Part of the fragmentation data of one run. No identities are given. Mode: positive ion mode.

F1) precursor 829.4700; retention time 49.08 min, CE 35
{"m_z": [505.207,565.273,506.269,537.320,566.332,533.194,583.288], "intensity": [100,45,21,15,11,7,4]}

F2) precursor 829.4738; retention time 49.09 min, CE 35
{"m_z": [505.232,565.276,506.311,537.279,566.351,583.327,533.394], "intensity": [100,42,24,12,10,6,5]}

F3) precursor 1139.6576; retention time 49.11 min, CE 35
{"m_z": [1081.612,1082.608,1121.579,1122.613,1010.454,1079.758], "intensity": [100,56,36,22,5,5]}

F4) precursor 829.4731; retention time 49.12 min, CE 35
{"m_z": [505.250,565.273,506.256,566.293,537.303,583.312,533.302], "intensity": [100,55,24,12,7,4,4]}

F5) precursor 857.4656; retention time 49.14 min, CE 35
{"m_z": [505.211,565.251,593.298,533.187,797.378,506.204,798.452,566.299,594.387,534.322,837.631,838.793,695.523], "intensity": [100,42,37,28,23,22,14,11,11,8,6,5,4]}

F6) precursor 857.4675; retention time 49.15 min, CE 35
{"m_z": [505.266,593.316,565.255,533.247,506.295,797.397,798.381,534.299,566.256,594.264,837.670,695.471], "intensity": [100,36,31,27,24,21,10,7,7,7,6,3]}

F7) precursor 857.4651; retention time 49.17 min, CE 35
{"m_z": [505.263,593.276,533.279,565.224,797.404,506.380,798.391,594.333,566.308,534.377], "intensity": [100,34,24,23,22,21,11,7,6,4]}

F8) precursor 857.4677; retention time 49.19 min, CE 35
{"m_z": [505.215,593.288,506.265,565.278,533.269,797.427,798.454,594.325,534.363,566.289,837.736], "intensity": [100,34,24,23,23,21,11,9,6,5,3]}

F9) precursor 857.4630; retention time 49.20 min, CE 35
{"m_z": [505.206,593.246,506.316,565.259,797.486,533.236,798.439,594.256,534.318,566.321], "intensity": [100,37,23,17,16,16,10,9,4,4]}

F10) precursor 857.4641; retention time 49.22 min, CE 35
{"m_z": [505.281,593.260,506.269,797.477,533.287,565.194,594.346,798.511,534.402], "intensity": [100,37,25,24,18,12,11,10,5]}

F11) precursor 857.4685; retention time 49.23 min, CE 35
{"m_z": [505.221,593.250,506.227,797.432,533.310,798.459,565.257,594.369,837.565,534.286], "intensity": [100,36,24,23,16,12,10,8,5,4]}

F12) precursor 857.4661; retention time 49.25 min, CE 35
{"m_z": [505.269,593.264,797.458,506.272,533.266,798.385,594.388,565.231,534.274,838.092,695.364,645.155], "intensity": [100,34,21,18,15,10,10,9,4,4,3,3]}

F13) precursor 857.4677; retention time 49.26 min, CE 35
{"m_z": [505.191,593.344,506.192,797.373,533.205,798.428,565.250,594.456,645.216,695.378,534.404], "intensity": [100,33,25,25,16,9,9,8,5,3,3]}

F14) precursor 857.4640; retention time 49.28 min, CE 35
{"m_z": [505.199,593.288,506.215,797.392,533.203,594.311,798.462,565.231,645.165,837.419,613.202,534.351], "intensity": [100,37,21,20,16,9,8,8,6,6,4,3]}

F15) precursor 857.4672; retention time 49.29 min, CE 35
{"m_z": [505.264,593.284,506.229,797.339,533.277,645.218,594.288,565.162,798.349,837.349,838.153,613.229,534.247,676.963], "intensity": [100,36,22,19,14,10,9,9,9,6,6,5,5,4]}

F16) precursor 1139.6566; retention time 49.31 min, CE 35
{"m_z": [1081.586,1082.623,1121.601,1122.549,1079.659,1010.581,1053.528], "intensity": [100,58,40,24,5,5,3]}

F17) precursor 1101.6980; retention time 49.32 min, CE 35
{"m_z": [665.289,1043.403,666.283,1083.523,647.394,1084.517,892.450,485.241,607.281,486.223,1044.430,648.379,339.072,891.469,834.174,859.406,504.246,391.198,1082.279,632.280,745.339], "intensity": [100,36,27,23,22,14,10,10,9,9,7,6,5,5,5,5,4,4,4,4,4]}

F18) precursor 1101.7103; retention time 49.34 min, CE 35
{"m_z": [665.222,1043.402,1083.619,666.217,647.282,892.351,485.313,1084.536,607.230,486.289,1044.474,859.273,648.260,339.227,834.279,632.186,514.342,745.340,504.222,1081.663], "intensity": [100,32,24,23,21,15,12,11,9,9,5,5,5,5,5,4,4,4,4,3]}

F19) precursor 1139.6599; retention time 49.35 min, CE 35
{"m_z": [1081.595,1082.615,1121.599,1122.614,1079.540,1083.676,1053.483,1111.550,1010.352], "intensity": [100,51,38,22,5,5,5,4,4]}

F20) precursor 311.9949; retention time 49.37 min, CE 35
{"m_z": [246.033,281.962,284.007,269.912,203.941,247.067,283.097,248.064,244.035,267.938,245.075,176.903,268.948,211.096,202.058,209.118,205.991,210.142,285.119,208.136,205.028,249.106], "intensity": [100,81,76,47,39,39,36,28,27,26,20,15,14,12,12,12,11,10,9,8,7,6]}

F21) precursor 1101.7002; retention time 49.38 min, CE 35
{"m_z": [665.235,1043.337,666.306,1083.527,647.272,892.276,485.276,607.215,1084.527,1044.435,486.226,648.180,339.178,504.261,891.237,632.322,745.476,514.359,536.182,834.211], "intensity": [100,36,26,25,21,16,12,10,9,9,8,8,6,5,5,5,4,4,3,3]}

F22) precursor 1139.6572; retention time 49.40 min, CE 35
{"m_z": [1081.584,1082.579,1121.657,1122.592,1079.693,1083.693,1010.533], "intensity": [100,55,38,23,5,4,4]}

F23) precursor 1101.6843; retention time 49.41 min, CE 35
{"m_z": [665.253,1043.405,1083.566,647.237,666.202,485.398,892.381,1084.521,486.338,607.345,834.083,1044.433,648.374,891.732,632.370,745.169,339.213,598.193,988.647,970.460,859.413,536.259], "intensity": [100,38,25,21,21,14,11,11,10,8,8,7,6,5,5,5,5,4,4,4,3,3]}

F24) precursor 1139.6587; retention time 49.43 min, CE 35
{"m_z": [1081.578,1082.594,1121.575,1122.630,1079.638,1083.523,1010.450], "intensity": [100,62,40,23,7,6,3]}

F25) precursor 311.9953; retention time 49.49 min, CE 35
{"m_z": [284.000,246.060,269.903,282.035,247.050,283.077,248.060,204.099,244.035,268.972,268.058,245.022,285.108,206.027,211.081,177.071,209.187,210.083,249.068,205.053,202.044,179.069], "intensity": [100,93,62,47,46,44,36,33,18,16,16,12,12,12,11,11,9,8,8,7,5,4]}

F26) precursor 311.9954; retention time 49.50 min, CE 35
{"m_z": [246.086,283.998,282.004,269.941,247.145,283.128,204.025,248.173,267.933,243.959,268.996,245.054,177.026,284.951,205.049,206.032,209.126,210.176,211.188,208.093,202.086,249.122], "intensity": [100,79,71,49,41,33,32,30,24,24,20,15,12,11,9,9,8,7,7,7,7,6]}

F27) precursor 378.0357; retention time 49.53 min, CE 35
{"m_z": [310.016,309.185,308.020,310.995], "intensity": [100,19,15,11]}

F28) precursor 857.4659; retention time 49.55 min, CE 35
{"m_z": [565.254,533.264,505.209,797.421,566.308,534.221,798.466,506.254,838.073,837.254,645.189,695.518,567.297], "intensity": [100,88,41,30,23,19,14,8,6,5,5,4,3]}

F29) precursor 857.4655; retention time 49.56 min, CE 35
{"m_z": [565.219,533.301,505.276,797.451,534.236,566.175,798.436,506.247,837.319,695.406,838.180], "intensity": [100,92,33,29,21,19,10,9,6,6,5]}

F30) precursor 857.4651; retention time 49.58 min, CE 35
{"m_z": [565.209,533.223,505.272,797.465,566.207,534.371,506.304,798.500,837.582,838.469,695.369], "intensity": [100,77,29,24,23,18,9,8,8,6,4]}

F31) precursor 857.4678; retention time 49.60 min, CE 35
{"m_z": [565.231,533.291,505.251,797.438,566.190,534.286,798.500,506.279,837.459,840.469,695.422,645.101,838.579], "intensity": [100,92,39,31,27,23,15,8,8,5,5,4,4]}

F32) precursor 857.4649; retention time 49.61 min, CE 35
{"m_z": [565.258,533.237,505.229,797.388,566.277,534.212,798.389,506.302,837.444,695.481,838.569], "intensity": [100,89,41,29,22,21,15,10,7,4,3]}

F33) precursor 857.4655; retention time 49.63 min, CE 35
{"m_z": [565.272,533.299,505.256,797.463,566.276,534.326,798.431,506.363,837.613,695.403,645.193], "intensity": [100,71,35,26,25,20,14,9,8,4,3]}

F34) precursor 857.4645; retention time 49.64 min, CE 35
{"m_z": [565.180,533.303,505.252,797.411,566.213,534.283,798.330,506.387,837.460,838.346,695.394,840.324,645.147,839.371], "intensity": [100,88,33,32,25,21,13,8,8,5,5,4,4,3]}

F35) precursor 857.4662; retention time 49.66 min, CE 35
{"m_z": [565.251,533.251,505.229,797.374,566.354,534.188,837.610,798.585,838.643,506.287,695.446,645.057], "intensity": [100,90,34,28,27,18,15,14,6,6,4,4]}

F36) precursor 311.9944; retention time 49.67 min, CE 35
{"m_z": [246.054,284.045,269.939,281.991,247.007,248.038,283.032,204.099,268.953,267.906,245.111,244.054,177.034,285.102,206.094,211.144,209.088,249.016,202.154,210.097,205.098,208.060], "intensity": [100,96,69,58,52,40,35,35,26,20,17,17,14,12,11,11,11,10,9,8,7,6]}

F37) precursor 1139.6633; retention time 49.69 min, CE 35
{"m_z": [1081.582,1082.654,1121.615,1122.633,1079.740,1010.562,1083.614], "intensity": [100,55,38,23,5,4,3]}

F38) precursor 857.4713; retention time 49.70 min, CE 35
{"m_z": [565.242,533.264,505.248,797.421,566.311,837.496,534.370,798.435,838.357,506.206,839.213,840.394,695.546,645.325], "intensity": [100,93,37,30,24,21,18,15,13,9,9,8,6,4]}

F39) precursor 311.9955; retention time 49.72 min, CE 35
{"m_z": [246.047,283.999,270.035,282.030,247.038,283.086,203.991,248.015,244.066,267.926,268.959,205.984,245.026,285.041,177.061,209.117,210.084,202.050,211.118,208.117,249.111,204.967], "intensity": [100,98,62,62,47,40,37,36,28,23,18,14,14,12,12,11,11,11,10,8,8,7]}

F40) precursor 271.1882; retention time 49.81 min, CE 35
{"m_z": [242.054,204.108,230.117,228.953,206.010,254.144,176.090,168.144,244.205,250.988,243.005,227.282,177.116,169.003,247.754], "intensity": [100,37,20,16,10,10,9,8,8,7,6,6,5,4,4]}

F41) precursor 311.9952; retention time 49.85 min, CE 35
{"m_z": [246.122,284.029,282.039,269.952,247.093,204.048,283.108,248.022,244.100,267.956,245.228,268.959,285.057,177.133,202.050,211.080,206.126,209.133,210.049,205.074,249.024,208.052], "intensity": [100,98,75,59,47,38,36,34,26,26,18,17,14,12,11,10,10,9,9,8,7,6]}

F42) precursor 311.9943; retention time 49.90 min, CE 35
{"m_z": [246.039,283.992,281.975,269.940,247.023,282.990,203.985,247.993,244.019,267.958,245.098,268.969,177.003,285.085,211.136,210.196,209.104,206.031,249.057,201.980,204.955,271.015], "intensity": [100,93,67,59,47,38,34,28,28,23,18,18,14,13,12,11,11,10,9,9,8,6]}

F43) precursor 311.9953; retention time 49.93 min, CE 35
{"m_z": [246.087,284.040,281.972,269.947,247.117,283.114,204.015,248.066,267.932,268.992,244.073,245.234,177.173,206.090,211.038,202.047,249.069,205.079,285.158,210.075,208.252,271.109], "intensity": [100,98,75,67,51,47,40,38,30,24,23,22,14,13,11,10,9,9,9,7,7,6]}

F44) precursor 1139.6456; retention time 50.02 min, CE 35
{"m_z": [1081.639,1082.633,1121.678,1122.636,1081.017,1083.664,1079.807,1010.495,1121.046], "intensity": [100,61,34,23,9,7,5,4,4]}

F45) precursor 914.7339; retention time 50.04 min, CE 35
{"m_z": [877.126,896.466,895.214,894.164,878.170,875.923,868.217,879.041,895.854,897.301,875.280,829.408,845.432,867.254,890.487,866.367,846.517,537.375,886.012,893.086,715.371,844.716], "intensity": [100,81,78,65,60,44,40,39,35,34,33,31,28,23,19,18,18,17,13,13,12,12]}

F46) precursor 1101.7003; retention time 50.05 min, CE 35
{"m_z": [665.229,1043.429,666.245,647.251,1083.638,485.360,607.181,1084.622,892.386,486.231,648.300,1044.474,339.220,891.643,1083.026,632.379,859.414,504.247,514.396,893.464,357.157], "intensity": [100,31,25,20,19,13,12,10,9,8,7,7,6,6,5,4,4,3,3,3,3]}

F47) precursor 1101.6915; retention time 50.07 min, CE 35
{"m_z": [665.215,1043.394,1083.597,666.317,647.282,485.255,892.515,486.225,1044.564,1084.667,607.259,891.468,648.202,1082.512,514.244,504.322,632.323,745.273,339.233], "intensity": [100,30,23,21,16,12,11,9,8,8,8,6,6,4,4,4,3,3,3]}

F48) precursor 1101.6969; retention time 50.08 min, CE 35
{"m_z": [665.291,1043.494,666.276,647.325,1083.486,892.298,607.304,1084.688,485.244,1044.601,486.276,891.523,859.406,339.190,745.575,632.215,648.480,608.337,970.460,893.535,504.366,971.393], "intensity": [100,26,24,22,20,14,11,11,10,8,6,6,5,5,5,5,4,4,4,3,3,3]}

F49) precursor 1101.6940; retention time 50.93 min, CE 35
{"m_z": [665.234,1043.428,666.306,647.256,1083.658,892.315,486.323,1083.053,1084.556,648.372,607.299,485.284,891.299,1044.446,834.300,745.225,339.162,859.524,391.262,632.260,504.405,536.223], "intensity": [100,32,24,22,18,13,12,10,10,9,9,9,7,6,5,4,4,4,4,3,3,3]}

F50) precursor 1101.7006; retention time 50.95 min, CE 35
{"m_z": [665.216,1043.429,666.336,647.278,1083.599,892.312,485.281,1084.694,1044.459,486.305,607.262,648.297,834.409,339.114,745.282,504.089,893.414,632.425,891.355], "intensity": [100,31,22,18,18,13,10,9,9,8,7,6,5,5,4,4,4,4,3]}

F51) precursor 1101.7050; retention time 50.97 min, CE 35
{"m_z": [665.258,1043.417,666.350,1083.656,647.251,892.502,485.394,1084.650,486.255,607.248,1044.446,834.257,536.410,648.321,891.591,339.222,504.220,598.246,745.250,1083.047,632.145], "intensity": [100,34,21,19,19,15,12,12,8,8,7,6,6,6,6,5,5,5,3,3,3]}

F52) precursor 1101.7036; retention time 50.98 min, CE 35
{"m_z": [665.259,1043.414,1083.496,647.299,666.356,485.232,607.293,892.321,486.251,1084.614,1044.469,648.243,339.270,745.238,632.230,834.292,891.387,536.359], "intensity": [100,34,24,22,18,11,10,9,9,8,7,6,5,5,5,4,4,3]}

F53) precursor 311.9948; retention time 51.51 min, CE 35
{"m_z": [246.039,284.009,282.029,269.937,247.063,203.969,282.996,248.036,268.012,244.111,268.976,176.910,209.247,245.092,202.120,285.113,205.036,206.051,211.187,210.145,249.150,208.131], "intensity": [100,88,74,52,40,37,28,27,24,24,16,14,13,13,10,9,8,8,8,7,7,6]}

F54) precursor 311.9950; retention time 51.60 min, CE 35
{"m_z": [283.993,246.022,269.958,282.017,247.064,283.012,247.999,203.996,269.010,267.966,245.043,244.064,177.027,206.035,211.075,285.068,249.033,209.108,205.007,210.111,271.006,208.064], "intensity": [100,96,65,50,47,43,35,34,24,19,16,14,12,11,11,10,9,9,9,8,6,6]}

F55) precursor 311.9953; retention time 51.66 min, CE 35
{"m_z": [284.036,246.104,269.905,247.079,282.008,282.998,248.071,203.987,268.963,244.081,245.086,267.972,210.059,249.082,177.048,206.118,285.106,211.185,209.072,270.851,205.146,202.099], "intensity": [100,84,54,48,43,38,35,30,19,17,17,16,12,11,11,10,9,9,8,8,7,5]}

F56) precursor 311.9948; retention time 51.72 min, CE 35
{"m_z": [246.016,283.987,269.898,281.942,247.125,282.994,203.975,248.055,268.916,267.955,243.992,285.012,245.047,206.140,211.185,177.048,209.061,210.135,205.156,249.141,270.931,208.089], "intensity": [100,94,68,50,49,38,36,34,21,20,17,16,14,12,11,10,10,9,9,8,8,6]}

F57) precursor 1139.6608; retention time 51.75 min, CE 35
{"m_z": [1081.531,1082.623,1121.597,1122.590,1083.605,1010.531,1079.527,1053.527], "intensity": [100,58,37,24,5,4,4,3]}

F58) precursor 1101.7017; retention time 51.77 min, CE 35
{"m_z": [665.225,1043.414,647.309,666.336,1083.544,892.349,485.272,486.301,1084.682,607.307,1044.397,648.358,339.256,504.110,608.303,391.174,1054.530,1053.602,891.444,859.320,875.259,745.194], "intensity": [100,32,27,25,22,15,13,13,12,10,8,6,5,4,4,4,4,4,4,3,3,3]}

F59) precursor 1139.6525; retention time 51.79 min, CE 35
{"m_z": [1081.602,1082.589,1121.616,1122.622,1079.720,1010.466], "intensity": [100,57,38,24,5,5]}

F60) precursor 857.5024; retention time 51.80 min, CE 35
{"m_z": [533.238,565.286,534.291,566.241,837.554,553.422,695.399,838.432], "intensity": [100,81,24,21,10,8,3,3]}

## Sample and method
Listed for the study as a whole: Arabidopsis thaliana, blank sample
Mass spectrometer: LTQ-FT (Thermo Fisher Scientific)
Sample: ecotype: Col-0; genotype: wild-type; organism: Arabidopsis thaliana; tissue: leaf
Project: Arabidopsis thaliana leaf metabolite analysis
